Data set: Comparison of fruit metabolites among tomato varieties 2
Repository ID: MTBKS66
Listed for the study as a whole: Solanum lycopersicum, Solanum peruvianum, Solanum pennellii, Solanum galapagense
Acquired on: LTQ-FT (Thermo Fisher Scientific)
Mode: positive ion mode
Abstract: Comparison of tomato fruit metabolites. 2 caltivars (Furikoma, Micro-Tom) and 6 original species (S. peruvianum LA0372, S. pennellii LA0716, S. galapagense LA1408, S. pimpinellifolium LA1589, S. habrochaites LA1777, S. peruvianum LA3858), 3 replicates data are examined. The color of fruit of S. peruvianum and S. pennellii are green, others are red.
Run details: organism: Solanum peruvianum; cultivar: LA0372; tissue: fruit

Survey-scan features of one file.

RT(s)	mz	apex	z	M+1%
8	377.042	7.2e3	-	-
15	309.005	4.7e4	-	-
18	378.031	6.8e3	-	-
23	1102.708	5.3e4	-	-
23	1217.561	3.3e4	-	-
23	312.999	2.2e4	-	-
23	359.752	1.6e4	-	-
23	215.848	1.2e4	-	-
23	269.809	1.1e4	-	-
23	215.850	1.1e4	-	-
23	267.954	8.1e3	-	-
23	610.317	6.2e3	-	-
26	570.315	6.3e3	-	-
27	236.184	4.2e4	-	-
27	810.936	3.7e4	-	-
27	1495.771	1.5e4	-	-
27	1217.513	1.1e4	-	-
27	811.452	1.0e4	-	-
27	179.875	9.4e3	-	-
31	625.278	8.1e3	-	-
31	1360.775	6.2e3	-	-
35	415.200	1.4e4	-	-
35	1080.561	7.9e3	-	-
35	309.987	3.3e3	-	-
37	311.002	5.9e4	-	-
37	376.039	5.6e4	-	-
37	811.385	2.0e4	-	-
37	553.933	1.5e4	-	-
37	611.278	1.2e4	-	-
37	812.923	7.0e3	-	-
38	579.272	7.0e3	-	-
38	812.408	5.9e3	-	-
40	843.461	7.0e3	-	-
40	1102.663	4.8e3	-	-
43	810.937	2.3e4	-	-
43	541.284	8.1e3	-	-
45	236.181	5.5e3	-	-
46	610.311	4.0e3	-	-
48	378.037	6.0e4	-	-
48	553.266	3.7e4	-	-
48	610.302	1.2e4	-	-
48	810.969	5.1e3	-	-
48	308.978	4.3e3	-	-
49	819.922	5.8e3	-	-
49	810.849	5.3e3	-	-
54	571.331	5.0e3	-	-
54	610.244	4.8e3	-	-
56	810.937	2.0e4	-	-
56	1125.694	9.3e3	-	-
56	821.409	8.4e3	-	-
56	1219.569	7.2e3	-	-
57	570.315	4.8e3	-	-
57	1217.508	4.5e3	-	-
59	1114.563	1.3e4	-	-
59	1360.763	1.1e4	-	-
60	553.597	3.1e4	-	-
60	312.999	1.2e4	-	-
60	1080.556	8.0e3	-	-
60	625.277	6.2e3	-	-
68	553.263	6.7e4	-	-
68	540.613	5.0e4	3	96
68	811.381	3.2e4	-	-
68	819.417	2.9e4	-	-
68	1101.662	2.9e4	-	-
68	1361.265	2.7e4	-	-
68	415.199	2.3e4	-	-
68	415.449	2.1e4	-	-
68	359.752	1.9e4	-	-
68	609.242	1.9e4	-	-
68	539.622	1.8e4	-	-
68	269.814	1.7e4	-	-
68	359.745	1.6e4	-	-
68	810.949	1.5e4	-	-
68	1123.642	1.1e4	-	-
71	153.999	4.1e3	-	-
73	378.036	6.0e4	-	-
73	269.948	1.7e4	-	-
75	553.600	2.7e4	-	-
76	811.887	4.0e3	-	-
79	547.939	8.3e3	-	-
81	540.948	1.9e4	-	-
81	539.621	1.2e4	-	-
81	1361.770	9.9e3	-	-
81	811.453	5.9e3	-	-
81	309.008	4.2e3	-	-
83	810.937	2.6e4	-	-
83	377.042	9.7e3	-	-
89	269.948	1.3e4	-	-
89	377.041	7.0e3	-	-
91	610.295	1.5e4	-	-
91	379.039	9.6e3	-	-
91	1119.735	7.3e3	-	-
93	236.184	3.4e4	-	-
93	821.410	1.1e4	-	-
96	1124.647	4.1e3	-	-
98	215.847	6.7e3	-	-
99	265.954	6.5e4	-	-
101	267.951	6.5e4	-	-
101	376.039	5.4e4	-	-
101	415.450	2.1e4	-	-
